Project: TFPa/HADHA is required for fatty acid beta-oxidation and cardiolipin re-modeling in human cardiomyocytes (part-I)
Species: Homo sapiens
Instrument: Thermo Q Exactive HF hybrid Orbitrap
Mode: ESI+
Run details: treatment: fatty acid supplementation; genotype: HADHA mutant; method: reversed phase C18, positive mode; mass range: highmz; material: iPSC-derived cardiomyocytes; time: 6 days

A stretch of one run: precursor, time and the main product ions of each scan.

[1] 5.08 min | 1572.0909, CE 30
'806.5665','999'; '787.5906','77'; '786.5967','96'; '747.4935','318'; '623.4980','340'; '601.5174','118'; '185.0770','142'; '184.0733','950'; '146.9816','381'; '86.0965','292'

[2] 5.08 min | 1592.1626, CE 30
'1592.1571','40'; '808.5821','91'; '784.5846','88'; '304.2180','21'; '184.0733','999'; '146.9818','18'; '124.9998','57'; '86.0965','126'

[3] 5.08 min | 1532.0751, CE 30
'784.5869','19'; '766.5728','134'; '625.5185','251'; '339.2892','86'; '184.0732','999'; '124.9998','55'; '95.0855','28'; '91.0543','21'; '86.0964','105'; '81.0698','23'

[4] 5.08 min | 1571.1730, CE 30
'1571.1715','68'; '787.5886','40'; '786.5919','98'; '785.5847','100'; '784.5841','35'; '186.0771','57'; '185.0769','173'; '184.0733','999'; '125.0000','68'; '86.0964','131'

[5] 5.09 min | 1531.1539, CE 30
'1531.1484','55'; '785.5891','59'; '784.5829','61'; '747.5729','51'; '746.5725','51'; '185.0768','63'; '184.0733','999'; '124.9997','55'; '104.1068','17'; '86.0965','107'

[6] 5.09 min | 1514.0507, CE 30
'766.5715','105'; '747.5663','41'; '625.5187','281'; '385.2731','158'; '364.2604','45'; '339.2889','79'; '185.0768','73'; '184.0733','999'; '124.9998','45'; '86.0964','85'

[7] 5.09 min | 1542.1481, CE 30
'1542.1473','45'; '784.5847','97'; '758.5692','89'; '198.0888','13'; '184.0733','999'; '124.9998','50'; '104.1073','13'; '98.9845','10'; '86.0964','98'

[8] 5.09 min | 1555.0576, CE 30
'789.5416','298'; '788.5384','307'; '729.4755','117'; '648.5048','113'; '647.5039','188'; '626.5187','114'; '185.0769','127'; '184.0734','999'; '146.9817','241'; '86.0964','237'

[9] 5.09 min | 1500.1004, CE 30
'1500.1085','25'; '784.5863','203'; '716.5569','35'; '304.2173','34'; '184.0733','999'; '124.9995','51'; '86.0965','95'

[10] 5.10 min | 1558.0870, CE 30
'792.5856','113'; '766.5752','99'; '651.5345','128'; '625.5197','95'; '339.2902','26'; '304.2132','24'; '184.0733','999'; '124.9998','44'; '91.0543','17'; '86.0964','103'

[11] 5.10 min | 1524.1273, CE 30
'767.5761','37'; '766.5781','28'; '759.5709','47'; '758.5662','42'; '304.2208','19'; '185.0769','65'; '184.0733','999'; '125.0000','62'; '86.0964','120'

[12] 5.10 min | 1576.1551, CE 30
'1576.1565','34'; '792.5897','77'; '784.5838','99'; '198.0889','12'; '184.0733','999'; '124.9998','57'; '104.1070','12'; '86.0964','115'; '71.0732','13'

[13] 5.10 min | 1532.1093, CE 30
'785.5895','31'; '784.5881','31'; '767.5772','104'; '766.5742','97'; '626.5217','65'; '625.5181','83'; '185.0769','68'; '184.0733','999'; '124.9999','48'; '86.0964','100'

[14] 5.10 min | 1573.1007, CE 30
'807.5739','631'; '806.5674','706'; '788.5653','130'; '748.4911','159'; '747.4929','175'; '624.5027','197'; '623.5029','356'; '184.0733','999'; '146.9818','801'; '86.0963','366'

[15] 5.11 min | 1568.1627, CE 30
'1568.1630','67'; '798.5981','11'; '784.5846','242'; '198.0886','14'; '184.0733','999'; '124.9998','62'; '104.1070','14'; '98.9843','15'; '86.0964','119'; '71.0730','14'

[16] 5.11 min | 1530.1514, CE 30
'1530.1449','70'; '784.5853','140'; '746.5699','107'; '575.5020','71'; '304.2164','25'; '184.0733','999'; '124.9999','57'; '86.0964','105'

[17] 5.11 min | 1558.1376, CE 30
'1558.1327','25'; '792.5905','105'; '784.5828','16'; '766.5754','96'; '651.5399','33'; '625.5187','26'; '304.2212','13'; '184.0733','999'; '124.9997','53'; '86.0964','123'

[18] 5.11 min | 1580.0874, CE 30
'626.5226','284'; '625.5217','343'; '339.2877','128'; '304.2280','40'; '304.1877','43'; '185.0766','92'; '184.0734','999'; '146.9820','36'; '124.9999','38'; '86.0964','124'

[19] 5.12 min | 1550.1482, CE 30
'785.5867','55'; '784.5851','54'; '767.5779','37'; '766.5757','39'; '198.0889','12'; '185.0768','59'; '184.0733','999'; '124.9998','51'; '104.1070','11'; '86.0964','93'

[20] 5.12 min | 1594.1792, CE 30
'1594.1775','75'; '810.6017','119'; '806.5729','20'; '784.5839','130'; '304.2023','33'; '198.0890','19'; '184.0732','999'; '146.9810','12'; '124.9999','48'; '86.0963','129'

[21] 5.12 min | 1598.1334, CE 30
'806.5698','163'; '784.5915','221'; '747.4874','34'; '712.9597','39'; '623.4995','49'; '304.2068','125'; '184.0733','999'; '146.9817','98'; '125.0001','41'; '86.0964','116'

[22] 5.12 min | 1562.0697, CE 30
'814.5535','73'; '710.9755','83'; '629.5421','87'; '385.2737','496'; '364.2626','291'; '327.3252','64'; '304.2101','266'; '242.6715','56'; '184.0731','999'; '86.0963','192'

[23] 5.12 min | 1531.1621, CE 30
'785.5814','57'; '784.5751','61'; '746.5663','56'; '576.5134','76'; '575.5018','77'; '304.2233','51'; '185.0764','55'; '184.0733','999'; '124.9997','63'; '86.0964','108'

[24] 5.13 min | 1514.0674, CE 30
'713.1931','77'; '626.5204','78'; '625.5172','120'; '304.1998','294'; '238.4651','64'; '185.9532','61'; '185.4967','55'; '184.0735','999'; '109.9376','59'; '86.0961','86'

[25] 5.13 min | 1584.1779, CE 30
'1584.1688','39'; '810.5933','15'; '792.5903','248'; '304.2216','19'; '198.0891','17'; '184.0733','999'; '124.9996','41'; '86.0964','96'

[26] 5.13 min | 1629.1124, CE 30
'836.6204','55'; '630.5541','856'; '629.5509','999'; '304.2100','240'; '230.2188','54'; '184.0730','372'; '109.0818','51'; '95.0855','97'; '86.0963','75'; '81.0701','85'

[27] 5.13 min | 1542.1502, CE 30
'784.5859','112'; '758.5687','106'; '304.2256','31'; '184.0732','999'; '125.0001','42'; '86.0963','87'

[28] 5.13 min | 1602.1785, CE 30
'1602.1577','36'; '810.6019','104'; '792.5908','93'; '304.2303','12'; '304.1893','20'; '184.0733','999'; '124.9999','75'; '86.0964','127'; '71.0731','11'

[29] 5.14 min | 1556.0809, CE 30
'814.5626','48'; '772.5808','50'; '601.5181','902'; '304.2233','116'; '184.0733','999'; '146.9812','34'; '109.1008','35'; '95.0853','94'; '86.0964','127'; '81.0698','99'

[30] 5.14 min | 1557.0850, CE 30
'815.5646','39'; '602.5220','676'; '601.5181','759'; '304.2037','112'; '185.0760','43'; '184.0734','999'; '95.0853','113'; '86.0962','150'; '83.0853','45'; '81.0698','129'

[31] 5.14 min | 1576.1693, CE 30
'793.5922','45'; '792.5877','41'; '785.5885','43'; '784.5853','48'; '198.0889','13'; '185.0770','58'; '184.0733','999'; '124.9998','73'; '104.1070','14'; '86.0964','130'

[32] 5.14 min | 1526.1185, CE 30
'1145.1853','11'; '810.5936','14'; '784.5855','155'; '742.5746','15'; '712.6582','16'; '304.2262','41'; '184.0733','999'; '124.9995','43'; '86.0965','94'

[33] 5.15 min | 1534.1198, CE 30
'792.5918','151'; '742.5683','17'; '651.5296','39'; '601.5150','18'; '304.2307','19'; '304.1887','30'; '185.0766','17'; '184.0733','999'; '125.0001','55'; '86.0964','95'

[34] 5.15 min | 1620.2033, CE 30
'1620.1908','47'; '810.5988','223'; '806.5643','55'; '747.4814','11'; '304.2292','15'; '184.0733','999'; '146.9818','30'; '124.9998','52'; '104.1071','16'; '86.0964','118'

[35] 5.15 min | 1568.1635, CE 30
'1568.1583','44'; '810.6009','11'; '784.5836','150'; '758.5638','15'; '304.2159','16'; '198.0890','15'; '184.0733','999'; '124.9999','57'; '104.1072','18'; '86.0964','108'

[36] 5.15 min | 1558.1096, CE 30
'792.5831','42'; '784.5837','79'; '766.5689','27'; '603.5241','46'; '602.5223','91'; '601.5197','88'; '304.2278','23'; '184.0733','999'; '124.9997','42'; '86.0964','104'

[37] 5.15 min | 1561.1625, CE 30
'1561.1671','43'; '793.5885','32'; '792.5841','37'; '769.5919','65'; '768.5912','69'; '304.2169','28'; '185.0772','68'; '184.0733','999'; '124.9996','65'; '86.0963','106'

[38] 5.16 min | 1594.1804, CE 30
'811.6049','80'; '810.6005','75'; '785.5878','72'; '784.5875','75'; '198.0888','14'; '185.0767','57'; '184.0733','999'; '124.9998','55'; '104.1068','15'; '86.0964','111'

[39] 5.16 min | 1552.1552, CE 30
'1552.1688','36'; '810.6035','51'; '784.5831','45'; '768.5897','76'; '742.5737','15'; '185.0768','12'; '184.0733','999'; '124.9998','50'; '98.9842','13'; '86.0964','104'

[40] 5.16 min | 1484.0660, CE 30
'742.5634','114'; '710.9899','29'; '601.5179','999'; '304.2043','120'; '263.1451','27'; '184.0733','600'; '109.1011','38'; '95.0858','44'; '86.0964','27'; '81.0698','31'

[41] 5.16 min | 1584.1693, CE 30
'1584.1672','31'; '810.5941','29'; '792.5878','134'; '304.2177','27'; '184.0733','999'; '124.9999','53'; '104.1068','12'; '86.0964','98'

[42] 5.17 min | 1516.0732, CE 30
'712.9025','55'; '602.5141','237'; '601.5189','290'; '390.2774','54'; '385.2747','214'; '304.2271','141'; '184.0734','999'; '95.0855','46'; '90.2788','42'; '86.0964','54'

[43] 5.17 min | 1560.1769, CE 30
'1560.1636','28'; '792.5900','64'; '768.5878','114'; '304.2215','16'; '198.0892','15'; '185.0762','13'; '184.0733','999'; '125.0000','61'; '104.1068','21'; '86.0964','122'

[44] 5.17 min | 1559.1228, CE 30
'793.5804','22'; '785.5765','25'; '784.5812','55'; '602.5173','21'; '304.2169','39'; '185.0765','78'; '184.0733','999'; '146.9815','19'; '124.9995','56'; '86.0963','119'

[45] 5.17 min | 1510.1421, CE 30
'768.5911','148'; '742.5729','47'; '304.2275','16'; '184.0733','999'; '124.9999','44'; '104.1065','20'; '86.0964','103'

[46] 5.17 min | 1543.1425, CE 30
'1240.7543','16'; '769.5807','22'; '712.7500','26'; '544.7420','15'; '304.2074','91'; '235.4263','17'; '185.0761','64'; '184.0733','999'; '124.9996','24'; '86.0963','102'

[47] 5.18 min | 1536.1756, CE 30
'1536.1591','32'; '768.5887','152'; '304.2195','14'; '198.0894','13'; '185.0771','22'; '184.0733','999'; '124.9998','70'; '104.1072','22'; '98.9838','14'; '86.0965','114'

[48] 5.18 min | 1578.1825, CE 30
'1578.1693','50'; '810.5996','65'; '785.5826','11'; '768.5894','118'; '198.0888','17'; '185.0770','23'; '184.0733','999'; '124.9999','59'; '104.1070','17'; '86.0964','110'

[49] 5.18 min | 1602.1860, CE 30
'811.6079','48'; '810.6002','46'; '793.5942','63'; '792.5888','60'; '304.2181','40'; '198.0890','15'; '185.0774','59'; '184.0733','999'; '125.0002','54'; '86.0964','119'

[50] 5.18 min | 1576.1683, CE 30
'810.5997','14'; '792.5860','75'; '784.5870','69'; '304.2108','31'; '184.0732','999'; '146.9815','29'; '124.9997','55'; '104.1064','11'; '86.0964','127'

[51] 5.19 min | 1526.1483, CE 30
'1526.1470','38'; '784.5878','82'; '768.5837','28'; '742.5729','40'; '304.1949','20'; '184.0733','999'; '124.9994','51'; '86.0965','107'

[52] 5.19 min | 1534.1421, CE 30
'1534.1333','38'; '792.5883','67'; '791.5664','14'; '768.5883','95'; '742.5737','60'; '304.1953','38'; '184.0733','999'; '146.9815','11'; '124.9995','56'; '86.0963','109'

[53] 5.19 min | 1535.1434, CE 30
'1535.1594','14'; '793.5906','30'; '792.5778','26'; '769.5905','32'; '768.5859','16'; '304.2220','40'; '185.0766','66'; '184.0734','999'; '124.9996','50'; '86.0965','109'

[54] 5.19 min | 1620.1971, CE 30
'964.1879','14'; '810.5993','294'; '806.5704','21'; '743.3808','13'; '304.2209','48'; '184.0733','999'; '124.9995','67'; '104.1068','18'; '86.0965','119'; '76.0552','13'

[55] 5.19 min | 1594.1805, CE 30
'811.6076','59'; '810.5955','46'; '785.5829','51'; '784.5804','53'; '713.0739','12'; '304.2236','37'; '185.0771','66'; '184.0732','999'; '125.0001','76'; '86.0963','148'

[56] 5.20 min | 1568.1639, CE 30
'1112.1913','17'; '1019.0085','18'; '784.5816','119'; '710.9520','21'; '320.8870','21'; '304.2184','67'; '184.0733','999'; '125.0000','78'; '86.0966','138'; '73.3127','16'

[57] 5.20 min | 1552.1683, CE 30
'1552.1617','71'; '810.6030','44'; '784.5855','80'; '768.5894','124'; '742.5743','31'; '198.0891','22'; '184.0733','999'; '124.9997','51'; '104.1069','13'; '86.0964','93'

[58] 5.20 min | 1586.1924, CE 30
'1411.7194','19'; '794.6002','28'; '792.5786','23'; '768.5877','33'; '555.2993','17'; '304.2024','82'; '185.0766','18'; '184.0734','999'; '124.9996','58'; '86.0963','113'

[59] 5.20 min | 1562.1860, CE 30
'1562.1720','37'; '794.6068','81'; '768.5884','90'; '304.2027','18'; '185.0766','21'; '184.0733','999'; '124.9998','62'; '104.1068','18'; '98.9841','13'; '86.0964','108'

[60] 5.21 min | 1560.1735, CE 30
'1560.1532','20'; '1240.4740','11'; '792.5883','34'; '768.5905','97'; '714.0649','16'; '707.6799','13'; '304.1975','53'; '184.0734','999'; '124.9997','39'; '86.0964','78'

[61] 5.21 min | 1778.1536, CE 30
'630.5527','725'; '629.5501','999'; '342.3088','160'; '341.3045','559'; '121.1010','81'; '95.0857','165'; '93.0700','122'; '85.1012','91'; '81.0699','129'; '71.0856','114'

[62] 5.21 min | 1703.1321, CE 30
'630.5533','836'; '630.4415','38'; '629.6672','36'; '629.5497','999'; '304.2305','44'; '304.1944','51'; '184.0730','44'; '95.0853','70'; '93.0702','41'; '81.0699','95'

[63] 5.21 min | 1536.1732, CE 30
'1536.1824','51'; '794.6049','52'; '768.5888','157'; '742.5704','27'; '304.1951','20'; '184.0734','999'; '124.9999','59'; '104.1071','18'; '86.0965','126'

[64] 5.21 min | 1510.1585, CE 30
'1510.1367','27'; '768.5885','161'; '742.5746','95'; '304.2314','25'; '271.7292','11'; '209.9255','11'; '184.0733','999'; '125.0001','43'; '115.8770','11'; '86.0965','65'

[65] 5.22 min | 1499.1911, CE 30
'1499.1952','35'; '768.5911','94'; '731.6074','40'; '304.2267','22'; '184.0733','999'; '124.9999','56'; '104.1069','21'; '86.0964','99'

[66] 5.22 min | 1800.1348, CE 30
'912.5635','407'; '911.5620','417'; '652.5332','99'; '651.5310','140'; '341.3057','66'; '304.2047','67'; '284.0220','75'; '283.0188','999'; '265.0079','48'; '203.0523','51'

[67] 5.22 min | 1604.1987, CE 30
'1604.1774','37'; '810.6011','69'; '794.6028','126'; '304.2232','20'; '184.0733','999'; '124.9998','63'; '86.0965','109'

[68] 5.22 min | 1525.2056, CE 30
'1525.1986','24'; '977.6671','12'; '794.6058','104'; '731.6072','35'; '184.0733','999'; '124.9999','50'; '104.1071','23'; '86.0964','95'

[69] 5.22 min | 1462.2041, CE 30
'1462.2103','24'; '731.6063','94'; '184.0733','999'; '124.9999','44'; '104.1071','18'; '86.0965','79'

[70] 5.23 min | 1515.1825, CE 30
'1515.1927','32'; '967.6487','12'; '784.5867','75'; '731.6050','50'; '198.0892','11'; '184.0733','999'; '124.9999','49'; '104.1071','18'; '86.0964','91'

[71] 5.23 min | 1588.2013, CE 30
'1588.2041','50'; '794.6055','220'; '304.1997','36'; '184.0734','999'; '124.9998','57'; '86.0964','125'

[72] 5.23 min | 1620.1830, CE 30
'1620.1815','21'; '824.6036','13'; '810.6019','191'; '731.6090','16'; '683.7946','12'; '304.2248','54'; '304.1855','20'; '184.0734','999'; '124.9999','52'; '86.0964','75'

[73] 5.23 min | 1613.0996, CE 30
'583.5097','151'; '364.2608','451'; '361.2736','999'; '266.2842','132'; '203.1791','100'; '184.0734','155'; '119.0855','114'; '95.0856','133'; '91.0541','115'; '81.0699','109'

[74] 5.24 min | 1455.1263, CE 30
'731.6044','61'; '184.0733','999'; '124.9999','41'; '104.1068','11'; '86.0964','79'

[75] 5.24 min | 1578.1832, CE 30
'1578.1812','40'; '810.6053','14'; '794.6052','97'; '784.5847','59'; '768.5862','21'; '198.0889','17'; '184.0733','999'; '124.9997','57'; '104.1071','17'; '86.0965','117'

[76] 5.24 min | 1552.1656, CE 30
'1552.1714','50'; '794.5972','15'; '784.5834','48'; '768.5885','79'; '304.2091','23'; '185.0760','16'; '184.0733','999'; '124.9999','57'; '104.1070','18'; '86.0964','107'

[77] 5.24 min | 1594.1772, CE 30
'811.6030','41'; '810.6008','40'; '785.5916','36'; '784.5857','37'; '198.0888','14'; '185.0770','65'; '184.0734','999'; '124.9997','60'; '104.1068','14'; '86.0965','123'

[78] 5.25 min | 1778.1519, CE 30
'630.5542','773'; '629.5507','999'; '342.3084','188'; '341.3048','587'; '304.2067','141'; '109.1015','126'; '95.0858','253'; '93.0699','152'; '81.0702','212'; '71.0857','139'

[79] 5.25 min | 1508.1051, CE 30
'785.5881','123'; '784.5848','116'; '304.2024','14'; '185.0768','67'; '184.0734','999'; '124.9999','37'; '86.0965','74'

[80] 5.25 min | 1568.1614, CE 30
'1568.1570','59'; '784.5845','197'; '198.0885','15'; '184.0733','999'; '124.9999','55'; '104.1070','17'; '98.9841','10'; '86.0965','106'

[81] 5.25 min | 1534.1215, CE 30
'811.6025','130'; '810.5964','107'; '304.2004','21'; '185.0771','57'; '184.0733','999'; '125.0000','46'; '86.0964','74'

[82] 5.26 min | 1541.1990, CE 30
'1541.1956','31'; '993.6625','15'; '810.6006','83'; '731.6046','47'; '198.0889','13'; '184.0733','999'; '124.9999','56'; '104.1069','22'; '98.9842','13'; '86.0964','105'

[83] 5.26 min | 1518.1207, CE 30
'795.6099','83'; '794.6081','66'; '785.5895','19'; '784.5828','18'; '734.5731','19'; '186.0781','29'; '185.0768','99'; '184.0734','999'; '124.9998','53'; '86.0965','105'

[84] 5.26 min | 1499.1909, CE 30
'769.5873','45'; '768.5845','41'; '732.6094','12'; '731.6044','13'; '304.1969','42'; '185.0768','48'; '184.0734','999'; '125.0002','41'; '104.1068','17'; '86.0965','96'

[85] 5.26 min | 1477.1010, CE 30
'753.5863','525'; '710.9266','28'; '694.5142','428'; '570.5218','570'; '388.2869','30'; '304.2096','103'; '185.0775','143'; '184.0733','999'; '146.9818','102'; '86.0964','238'

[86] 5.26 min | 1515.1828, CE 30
'1515.1843','37'; '967.6479','17'; '784.5851','94'; '731.6063','63'; '198.0894','10'; '184.0733','999'; '124.9998','55'; '104.1070','19'; '98.9842','11'; '86.0964','102'

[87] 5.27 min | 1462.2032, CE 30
'1462.2053','26'; '914.6725','11'; '731.6060','102'; '184.0733','999'; '124.9998','50'; '104.1071','17'; '98.9843','11'; '86.0964','85'

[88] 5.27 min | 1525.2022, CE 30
'1525.2026','31'; '794.6079','87'; '731.6037','33'; '304.2021','36'; '184.0734','999'; '124.9997','46'; '86.0965','98'

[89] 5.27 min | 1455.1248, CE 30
'731.6057','101'; '304.2267','12'; '184.0733','999'; '124.9997','35'; '86.0964','66'

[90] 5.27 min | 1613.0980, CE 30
'583.5071','161'; '364.2605','466'; '361.2736','999'; '304.1960','98'; '266.2838','112'; '203.1793','84'; '95.0853','101'; '93.0696','81'; '91.0542','102'; '81.0699','114'

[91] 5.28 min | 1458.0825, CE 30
'734.5693','169'; '185.0769','17'; '184.0734','999'; '124.9997','36'; '86.0965','67'

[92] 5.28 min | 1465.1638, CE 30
'1465.1708','48'; '917.6342','18'; '734.5685','85'; '731.6061','62'; '184.0733','999'; '124.9999','49'; '104.1070','22'; '86.0964','91'

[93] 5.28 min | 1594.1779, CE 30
'1594.1794','27'; '810.6004','61'; '784.5856','62'; '198.0893','12'; '184.0733','999'; '124.9998','58'; '104.1070','14'; '98.9841','11'; '86.0965','119'; '71.0729','11'

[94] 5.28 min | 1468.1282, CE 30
'1468.1313','61'; '734.5689','149'; '198.0888','14'; '184.0732','999'; '124.9998','48'; '104.1069','14'; '86.0964','92'

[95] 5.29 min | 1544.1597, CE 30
'1544.1631','73'; '810.6002','130'; '734.5691','126'; '198.0887','15'; '184.0733','999'; '124.9998','52'; '104.1070','16'; '86.0964','97'; '71.0730','11'

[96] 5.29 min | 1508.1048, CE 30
'784.5842','208'; '304.2121','22'; '184.0733','999'; '124.9998','46'; '86.0965','92'

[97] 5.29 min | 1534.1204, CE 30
'810.5988','65'; '784.5845','113'; '304.2069','12'; '184.0734','999'; '124.9998','43'; '86.0965','85'

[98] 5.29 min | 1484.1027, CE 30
'734.5687','205'; '184.0732','999'; '124.9998','30'; '86.0964','68'

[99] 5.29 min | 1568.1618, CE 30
'1568.1597','69'; '834.5922','22'; '784.5844','197'; '734.5730','21'; '198.0885','12'; '184.0733','999'; '124.9998','53'; '104.1069','15'; '86.0964','109'

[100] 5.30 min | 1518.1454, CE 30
'1518.1438','48'; '784.5846','77'; '734.5689','81'; '198.0890','16'; '184.0733','999'; '124.9998','45'; '104.1069','13'; '86.0964','92'

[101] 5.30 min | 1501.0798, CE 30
'390.2763','560'; '388.2937','221'; '387.2892','686'; '364.2618','273'; '362.2768','340'; '361.2737','999'; '95.0856','290'; '93.0699','262'; '91.0543','241'; '81.0699','291'

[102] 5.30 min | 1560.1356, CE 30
'836.6100','11'; '810.5997','175'; '712.2275','10'; '304.2227','20'; '184.0733','999'; '124.9997','41'; '86.0964','91'

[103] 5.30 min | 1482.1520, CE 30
'758.5526','37'; '757.5574','63'; '756.5473','38'; '731.6032','38'; '304.2289','27'; '185.0766','83'; '184.0733','999'; '146.9817','73'; '124.9997','42'; '86.0963','87'

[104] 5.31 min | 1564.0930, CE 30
'390.2765','232'; '364.2607','351'; '362.2794','339'; '361.2737','999'; '304.2079','192'; '184.0734','328'; '119.0853','209'; '95.0855','204'; '93.0699','184'; '81.0699','173'

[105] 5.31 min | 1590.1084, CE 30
'655.5662','301'; '609.5203','207'; '390.2766','580'; '387.2890','352'; '364.2612','180'; '361.2738','999'; '304.2139','163'; '119.0852','167'; '91.0541','181'; '81.0699','176'

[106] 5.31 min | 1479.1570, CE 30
'1479.1570','90'; '745.5935','81'; '744.5874','85'; '735.5782','41'; '734.5684','48'; '304.2013','24'; '185.0768','67'; '184.0733','999'; '125.0000','37'; '86.0963','93'

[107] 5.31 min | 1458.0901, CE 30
'734.5691','216'; '304.2046','11'; '184.0734','999'; '124.9998','37'; '86.0965','83'

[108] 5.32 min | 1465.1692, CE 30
'1465.1671','44'; '917.6310','17'; '734.5707','77'; '731.6047','58'; '198.0891','13'; '184.0733','999'; '124.9999','45'; '104.1070','20'; '86.0964','84'

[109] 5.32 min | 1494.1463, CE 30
'1494.1472','81'; '760.5849','113'; '734.5691','113'; '198.0888','15'; '184.0733','999'; '124.9999','40'; '104.1069','13'; '86.0964','87'

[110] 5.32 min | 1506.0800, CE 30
'771.5983','58'; '756.5502','999'; '734.5628','65'; '697.4803','227'; '573.4858','168'; '551.5039','120'; '185.0771','109'; '184.0733','895'; '146.9817','473'; '86.0965','229'

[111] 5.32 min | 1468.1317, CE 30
'1468.1309','74'; '734.5690','178'; '198.0889','13'; '184.0733','999'; '124.9998','52'; '104.1071','10'; '98.9841','11'; '86.0964','103'; '71.0730','10'

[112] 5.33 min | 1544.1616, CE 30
'1544.1627','51'; '810.6003','77'; '734.5691','71'; '198.0892','15'; '184.0732','999'; '124.9998','53'; '104.1070','12'; '86.0964','100'; '71.0731','10'

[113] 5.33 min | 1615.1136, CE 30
'948.6954','86'; '609.5229','222'; '390.2751','481'; '387.2892','270'; '361.2738','999'; '304.2271','249'; '203.1802','84'; '91.0544','147'; '81.0699','254'; '79.0542','95'

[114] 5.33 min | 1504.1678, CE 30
'1504.1595','51'; '770.6061','59'; '735.5712','42'; '734.5688','46'; '362.2776','40'; '361.2743','34'; '185.0759','48'; '184.0733','999'; '125.0000','43'; '86.0965','97'

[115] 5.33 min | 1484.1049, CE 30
'734.5693','222'; '304.2093','11'; '184.0733','999'; '124.9999','38'; '86.0964','66'

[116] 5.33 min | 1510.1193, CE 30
'760.5846','183'; '734.5683','18'; '184.0733','999'; '124.9999','39'; '86.0964','78'

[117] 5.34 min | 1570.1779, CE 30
'837.6171','20'; '836.6145','17'; '811.6035','30'; '810.5993','30'; '761.5879','32'; '760.5863','33'; '185.0768','61'; '184.0734','999'; '124.9999','55'; '86.0964','109'

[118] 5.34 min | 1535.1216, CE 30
'811.6011','21'; '785.5856','112'; '784.5762','91'; '710.9906','19'; '304.2145','67'; '185.0767','26'; '184.0734','999'; '146.9815','31'; '124.9998','28'; '86.0963','106'
